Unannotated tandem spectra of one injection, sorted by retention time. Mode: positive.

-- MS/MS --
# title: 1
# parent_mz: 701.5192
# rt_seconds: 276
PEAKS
199.092/5
210.130/30
211.138/8
224.148/110
225.150/13
251.032/14
253.175/5
311.130/7
313.151/6
427.237/14
428.246/7
530.230/6
602.236/8
621.330/8
667.444/5
699.346/7
699.422/8
699.462/9
699.505/7
701.518/1000

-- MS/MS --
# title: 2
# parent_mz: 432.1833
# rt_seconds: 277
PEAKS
126.011/34
168.026/21
169.034/90
170.041/28
182.043/76
360.227/397
361.231/93
362.227/20
396.206/1000
397.209/248
398.203/329
399.205/48
432.183/51

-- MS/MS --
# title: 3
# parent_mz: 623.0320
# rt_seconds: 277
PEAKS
289.931/52
290.916/37
331.944/92
351.952/71
393.963/173
395.959/35
413.970/105
415.966/95
455.983/153
457.979/58
475.989/183
477.985/296
540.004/817
541.008/95
558.014/254
559.018/36
623.031/1000

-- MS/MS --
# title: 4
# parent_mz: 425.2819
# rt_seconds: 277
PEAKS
93.038/7
105.041/13
109.037/9
109.073/14
114.100/53
121.038/8
121.074/8
127.086/31
149.001/44
167.081/13
170.984/24
188.996/85
301.130/137
302.133/15
315.110/60
316.110/9
317.124/28
319.148/9
331.292/9
359.280/10
423.251/10
425.281/1000

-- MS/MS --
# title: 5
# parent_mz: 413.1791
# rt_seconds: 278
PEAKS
93.039/50
97.034/83
99.050/39
105.040/50
109.040/86
119.057/46
123.091/47
133.074/41
135.090/52
147.095/76
163.092/56
173.078/64
175.089/52
177.108/44
185.086/49
269.172/45
273.015/1000
274.018/171
301.201/123
379.272/80
396.331/39
413.180/310

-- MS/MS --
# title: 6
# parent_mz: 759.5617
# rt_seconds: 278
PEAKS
210.130/5
224.149/7
369.289/17
427.243/5
429.253/9
727.540/6
759.562/1000

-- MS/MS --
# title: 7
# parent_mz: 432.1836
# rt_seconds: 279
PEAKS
126.011/34
168.026/23
169.034/92
170.041/25
182.043/85
360.227/265
361.231/67
396.205/1000
397.209/256
398.203/333
399.206/50
432.184/41

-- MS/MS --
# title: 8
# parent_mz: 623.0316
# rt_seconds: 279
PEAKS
289.932/49
291.927/39
331.944/106
351.951/68
353.947/40
373.957/42
393.964/197
395.959/41
413.970/121
415.967/115
455.983/175
457.980/49
475.990/159
477.985/336
540.004/897
541.006/95
558.015/271
623.031/1000

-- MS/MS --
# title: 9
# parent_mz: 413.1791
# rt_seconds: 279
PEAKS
83.053/31
93.041/31
95.056/53
105.042/57
109.036/45
109.073/63
119.060/43
123.052/37
123.091/77
173.074/106
191.085/80
201.143/33
269.180/33
271.189/40
273.015/1000
273.212/33
274.020/133
283.173/36
288.192/46
291.027/66
301.202/79
413.180/281

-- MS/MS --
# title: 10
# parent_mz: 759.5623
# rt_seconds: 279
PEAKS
759.562/1000

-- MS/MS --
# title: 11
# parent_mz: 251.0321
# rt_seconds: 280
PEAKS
77.006/136
93.040/22
95.019/221
105.016/71
151.030/66
152.039/1000
153.046/617
154.052/78
156.982/33
168.036/94
169.044/57
170.050/27
171.059/26
174.994/383
179.038/24
193.004/53
215.009/198
233.018/307
234.022/56
251.033/450

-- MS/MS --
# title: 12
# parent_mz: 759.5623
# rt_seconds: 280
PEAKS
759.562/1000

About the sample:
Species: Lyngbya sp.
Mass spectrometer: impact HD
Setting: Papua New Guinea
Extract: dichloromethane-methanol (2:1)
Latitude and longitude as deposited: 10.26 S, 150.77 E
Shrimp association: shrimp
Material: cyanobacterial biomass
Data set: Moorena bouillonii extracts
MassIVE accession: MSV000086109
